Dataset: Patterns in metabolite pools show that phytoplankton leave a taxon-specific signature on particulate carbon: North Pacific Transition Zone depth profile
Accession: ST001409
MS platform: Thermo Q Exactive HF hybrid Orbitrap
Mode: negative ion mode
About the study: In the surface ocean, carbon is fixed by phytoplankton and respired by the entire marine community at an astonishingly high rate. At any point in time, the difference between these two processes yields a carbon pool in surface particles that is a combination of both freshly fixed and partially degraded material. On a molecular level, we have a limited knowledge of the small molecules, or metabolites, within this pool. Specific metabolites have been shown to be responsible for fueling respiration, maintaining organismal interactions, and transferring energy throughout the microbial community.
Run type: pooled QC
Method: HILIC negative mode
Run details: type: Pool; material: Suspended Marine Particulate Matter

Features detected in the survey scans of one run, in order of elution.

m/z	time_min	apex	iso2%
114.019	0.08	4.7e5	-
96.008	0.08	4.6e5	-
140.046	0.08	3.7e5	-
137.035	0.08	3.6e5	-
138.030	0.08	3.4e5	-
101.980	0.08	3.3e5	-
94.029	0.08	3.0e5	-
112.039	0.08	2.9e5	-
154.062	0.08	2.4e5	-
84.019	0.08	2.2e5	-
173.082	0.08	2.2e5	-
110.024	0.08	2.1e5	-
96.911	0.15	4.7e5	-
61.027	0.15	3.4e5	-
227.616	0.16	3.1e5	-
61.036	0.16	3.1e5	-
162.893	0.16	2.6e5	-
101.035	0.16	1.5e5	-
129.018	0.16	1.0e5	-
128.034	0.18	1.8e5	-
270.979	0.18	1.8e5	-
87.019	0.18	1.4e5	-
205.007	0.21	2.8e5	-
168.961	0.21	1.3e5	-
336.328	0.21	1.1e5	-
127.039	0.23	1.8e5	-
137.940	0.24	2.3e5	-
143.034	0.24	2.2e5	-
118.926	0.24	1.3e5	-
112.998	0.25	4.1e5	-
100.039	0.27	2.2e5	-
336.901	0.29	2.8e5	-
113.023	0.30	2.2e5	-
157.050	0.30	1.7e5	-
99.019	0.30	1.5e5	-
111.019	0.30	1.3e5	-
132.056	0.32	4.2e5	-
60.957	0.32	4.1e5	-
92.024	0.32	2.2e5	-
171.066	0.32	1.9e5	-
100.003	0.32	1.8e5	-
256.237	0.32	1.7e5	-
140.933	0.32	1.7e5	-
115.003	0.32	1.4e5	-
227.611	0.33	2.8e5	-
632.794	0.33	1.7e5	-
249.971	0.33	1.5e5	-
458.828	0.33	1.2e5	-
220.918	0.36	1.1e5	-
157.015	0.38	4.5e5	-
116.906	0.38	1.2e5	-
158.008	0.39	2.2e5	-
141.001	0.39	1.2e5	-
272.019	0.41	4.7e5	-
60.979	0.41	2.2e5	-
124.051	0.44	1.8e5	-
100.960	0.44	1.4e5	-
114.019	0.44	1.4e5	-
61.017	0.45	3.9e5	-
61.027	0.45	3.5e5	-
102.055	0.45	2.9e5	-
99.042	0.45	2.2e5	-
89.023	0.45	1.9e5	-
128.034	0.45	1.8e5	-
226.054	0.45	1.5e5	-
154.087	0.45	1.4e5	-
417.976	0.47	2.3e5	-
402.872	0.47	1.3e5	-
60.974	0.48	1.5e5	-
76.969	0.48	1.3e5	-
560.876	0.50	1.4e5	-
302.035	0.50	1.1e5	-
368.385	0.51	2.1e5	-
428.837	0.51	1.7e5	-
738.759	0.51	1.7e5	-
123.055	0.54	2.1e5	-
507.836	0.54	1.4e5	-
227.606	0.57	2.4e5	-
227.202	0.57	1.8e5	-
127.039	0.57	1.4e5	-
64.000	0.57	1.3e5	-
171.066	0.57	1.2e5	-
91.029	0.59	2.2e5	-
346.872	0.59	2.0e5	-
100.003	0.59	1.2e5	-
117.928	0.60	4.4e5	-
377.984	0.60	4.2e5	-
99.925	0.60	2.7e5	-
190.943	0.62	1.0e5	-
381.204	0.63	1.3e5	-
114.019	0.63	1.1e5	-
105.935	0.66	9.8e4	-
227.601	0.68	2.2e5	-
103.027	0.68	1.4e5	-
348.889	0.73	1.5e5	-
559.815	0.74	2.1e5	-
60.974	0.74	2.0e5	-
81.045	0.74	1.3e5	-
256.237	0.76	1.7e5	-
128.034	0.76	1.6e5	-
72.992	0.76	1.2e5	-
154.087	0.76	1.1e5	-
130.930	0.77	1.8e5	-
184.007	0.79	1.1e5	-
381.204	0.80	1.6e5	-
61.036	0.82	3.3e5	-
99.044	0.82	1.2e5	-
99.925	0.83	9.8e4	-
249.977	0.85	4.1e5	-
256.086	0.85	1.3e5	-
108.006	0.85	9.1e4	-
125.899	0.86	2.9e5	-
205.007	0.86	1.4e5	-
213.073	0.86	1.4e5	-
132.056	0.88	3.7e5	-
114.019	0.88	2.3e5	-
348.870	0.88	1.8e5	-
123.055	0.88	1.5e5	-
61.009	0.89	2.0e5	-
95.979	0.89	1.1e5	-
61.004	0.91	2.3e5	-
250.940	0.91	1.3e5	-
71.013	0.94	1.3e5	-
336.901	0.94	1.3e5	-
167.960	0.95	1.0e5	-
227.596	0.97	2.3e5	-
100.003	0.98	1.3e5	-
163.963	1.00	1.6e5	-
60.957	1.01	3.7e5	-
428.837	1.01	2.2e5	-
72.992	1.01	1.3e5	-
213.073	1.03	1.4e5	-
290.030	1.03	1.4e5	-
81.045	1.03	1.2e5	-
113.023	1.03	9.3e4	-
194.906	1.04	1.1e5	-
64.000	1.07	1.5e5	-
238.109	1.09	1.5e5	-
168.973	1.09	1.1e5	-
227.592	1.10	2.3e5	-
123.055	1.10	2.2e5	-
61.009	1.12	2.2e5	-
199.170	1.12	1.2e5	-
118.903	1.13	9.9e4	-
76.969	1.18	1.5e5	-
89.023	1.18	1.2e5	-
356.001	1.18	1.2e5	-
127.897	1.20	1.4e5	-
72.008	1.23	1.5e5	-
167.960	1.23	1.3e5	-
335.901	1.23	1.2e5	-
230.936	1.24	1.2e5	-
107.035	1.26	4.0e5	-
145.051	1.26	1.5e5	-
154.087	1.26	1.4e5	-
99.019	1.26	8.4e4	-
74.961	1.27	1.1e5	-
87.019	1.27	9.0e4	-
158.911	1.32	1.7e5	-
88.003	1.32	1.3e5	-
104.042	1.35	1.5e5	-
440.887	1.36	1.5e5	-
227.587	1.38	2.3e5	-
249.970	1.38	1.6e5	-
180.926	1.38	1.4e5	-
115.939	1.39	1.0e5	-
108.006	1.39	9.1e4	-
171.066	1.42	1.5e5	-
176.843	1.44	1.3e5	-
100.960	1.45	1.7e5	-
158.008	1.45	1.5e5	-
296.920	1.47	1.0e5	-
265.148	1.48	2.0e5	-
92.024	1.48	1.1e5	-
71.013	1.50	1.4e5	-
165.040	1.51	1.1e5	-
95.979	1.54	1.1e5	-
123.055	1.54	1.1e5	-
115.003	1.54	8.5e4	-
61.027	1.56	4.0e5	-
137.940	1.56	1.5e5	-
61.005	1.56	1.3e5	-
227.202	1.57	4.0e5	-
293.177	1.59	2.8e5	-
61.007	1.61	1.9e5	-
99.042	1.61	1.5e5	-
426.840	1.62	2.3e5	-
238.109	1.62	1.7e5	-
76.969	1.62	1.5e5	-
203.869	1.64	3.1e5	-
331.192	1.64	1.7e5	-
226.054	1.64	1.1e5	-
338.239	1.64	9.2e4	-
824.727	1.65	1.1e5	-
333.208	1.68	4.4e5	-
162.982	1.68	2.0e5	-
99.043	1.68	1.4e5	-
256.086	1.70	1.3e5	-
316.045	1.70	8.6e4	-
381.204	1.71	1.7e5	-
